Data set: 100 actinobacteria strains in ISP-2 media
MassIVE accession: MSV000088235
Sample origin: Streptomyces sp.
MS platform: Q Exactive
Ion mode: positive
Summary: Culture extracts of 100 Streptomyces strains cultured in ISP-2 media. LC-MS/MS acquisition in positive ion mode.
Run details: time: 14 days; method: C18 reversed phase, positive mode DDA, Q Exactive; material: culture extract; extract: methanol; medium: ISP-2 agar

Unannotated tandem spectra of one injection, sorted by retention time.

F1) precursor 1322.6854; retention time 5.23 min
| m/z | rel. int. |
|---|---|
| 371.1930 | 999 |
| 464.2187 | 644 |
| 365.1500 | 558 |
| 258.1088 | 525 |
| 488.2722 | 482 |
| 383.1605 | 456 |
| 389.2036 | 455 |
| 231.1706 | 405 |
| 470.2614 | 397 |
| 686.3192 | 396 |
| 300.1921 | 356 |
| 482.2294 | 354 |
| 452.2507 | 339 |
| 240.0981 | 326 |
| 296.1282 | 306 |
| 213.1599 | 284 |
| 201.1236 | 249 |
| 213.0913 | 205 |

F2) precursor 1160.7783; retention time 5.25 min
| m/z | rel. int. |
|---|---|
| 1160.7786 | 999 |
| 1142.7675 | 123 |
| 128.9757 | 44 |
| 1143.7721 | 32 |
| 128.9702 | 22 |
| 129.0872 | 13 |
| 1124.7598 | 11 |
| 212.1763 | 8 |
| 129.0818 | 7 |
| 290.1967 | 5 |
| 1021.6715 | 5 |
| 1057.6937 | 5 |
| 1093.7183 | 5 |

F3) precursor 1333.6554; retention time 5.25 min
| m/z | rel. int. |
|---|---|
| 122.0602 | 999 |
| 383.1603 | 544 |
| 365.1500 | 460 |
| 407.1568 | 310 |
| 296.1285 | 261 |
| 464.2190 | 260 |
| 377.2075 | 235 |
| 647.3068 | 227 |
| 363.1917 | 197 |
| 213.0911 | 195 |
| 336.1559 | 195 |
| 331.2021 | 194 |
| 425.1675 | 182 |
| 355.1659 | 180 |
| 258.1085 | 174 |
| 317.1866 | 174 |
| 478.2337 | 171 |
| 661.3243 | 161 |

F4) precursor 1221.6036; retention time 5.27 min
| m/z | rel. int. |
|---|---|
| 122.0602 | 999 |
| 285.1237 | 680 |
| 384.1923 | 658 |
| 303.1342 | 610 |
| 567.2819 | 570 |
| 363.1919 | 489 |
| 402.2029 | 448 |
| 407.1567 | 367 |
| 317.1865 | 331 |
| 231.1705 | 315 |
| 336.1559 | 301 |
| 506.2253 | 299 |
| 345.1812 | 271 |
| 524.2357 | 245 |
| 216.1021 | 181 |
| 237.0872 | 179 |
| 275.1387 | 166 |
| 488.2149 | 161 |

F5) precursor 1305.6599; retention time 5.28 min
| m/z | rel. int. |
|---|---|
| 641.3487 | 999 |
| 687.3007 | 162 |
| 1305.6606 | 114 |
| 642.3521 | 85 |
| 528.2635 | 79 |
| 597.3146 | 44 |

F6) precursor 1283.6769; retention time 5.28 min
| m/z | rel. int. |
|---|---|
| 371.1928 | 999 |
| 464.2184 | 578 |
| 647.3082 | 577 |
| 365.1499 | 521 |
| 258.1086 | 501 |
| 383.1604 | 485 |
| 488.2719 | 449 |
| 389.2033 | 440 |
| 231.1705 | 390 |
| 300.1920 | 385 |
| 470.2613 | 383 |
| 452.2507 | 320 |
| 240.0980 | 316 |
| 213.1599 | 305 |
| 482.2290 | 280 |
| 296.1282 | 265 |
| 201.1234 | 236 |
| 355.1654 | 231 |

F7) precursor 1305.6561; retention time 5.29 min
| m/z | rel. int. |
|---|---|
| 641.3486 | 999 |
| 687.3004 | 141 |
| 1305.6580 | 135 |
| 642.3516 | 121 |
| 528.2636 | 96 |
| 597.3158 | 47 |
| 623.3362 | 44 |

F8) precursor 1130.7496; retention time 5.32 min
| m/z | rel. int. |
|---|---|
| 1130.7491 | 999 |
| 1112.7371 | 260 |
| 1113.7345 | 92 |
| 1094.7240 | 69 |
| 1111.7452 | 67 |
| 1093.7330 | 19 |
| 1076.7142 | 17 |
| 1095.7323 | 13 |

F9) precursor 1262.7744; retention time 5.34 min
| m/z | rel. int. |
|---|---|
| 212.1759 | 999 |
| 1262.7747 | 359 |
| 1218.7860 | 156 |
| 114.1027 | 113 |
| 1244.7651 | 91 |
| 1200.7753 | 81 |
| 181.1335 | 56 |
| 1219.7947 | 51 |
| 101.0950 | 44 |
| 213.1787 | 42 |

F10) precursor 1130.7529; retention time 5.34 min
| m/z | rel. int. |
|---|---|
| 1130.7548 | 999 |
| 1112.7390 | 221 |
| 1111.7460 | 71 |
| 1113.7347 | 60 |
| 1094.7343 | 46 |
| 1093.7382 | 18 |
| 1076.7177 | 15 |
| 1095.7317 | 12 |

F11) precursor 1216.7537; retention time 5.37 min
| m/z | rel. int. |
|---|---|
| 1216.7513 | 999 |
| 1172.7611 | 763 |
| 1154.7393 | 324 |
| 1198.7275 | 291 |
| 1173.7625 | 234 |
| 1180.7203 | 132 |
| 1136.7249 | 130 |
| 1155.7424 | 88 |
| 1199.7313 | 85 |
| 1112.7463 | 68 |
| 1171.7659 | 44 |
| 1162.7183 | 40 |
| 1137.7328 | 38 |
| 1181.7178 | 34 |
| 1118.7158 | 33 |

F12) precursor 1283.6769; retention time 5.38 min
| m/z | rel. int. |
|---|---|
| 371.1930 | 999 |
| 647.3082 | 825 |
| 213.0912 | 604 |
| 365.1499 | 544 |
| 171.0810 | 520 |
| 464.2191 | 505 |
| 258.1086 | 477 |
| 389.2038 | 433 |
| 488.2723 | 424 |
| 296.1282 | 401 |
| 383.1604 | 396 |
| 470.2620 | 316 |
| 231.1704 | 292 |
| 482.2282 | 283 |
| 452.2517 | 261 |
| 240.0979 | 260 |
| 300.1918 | 257 |
| 201.1231 | 232 |
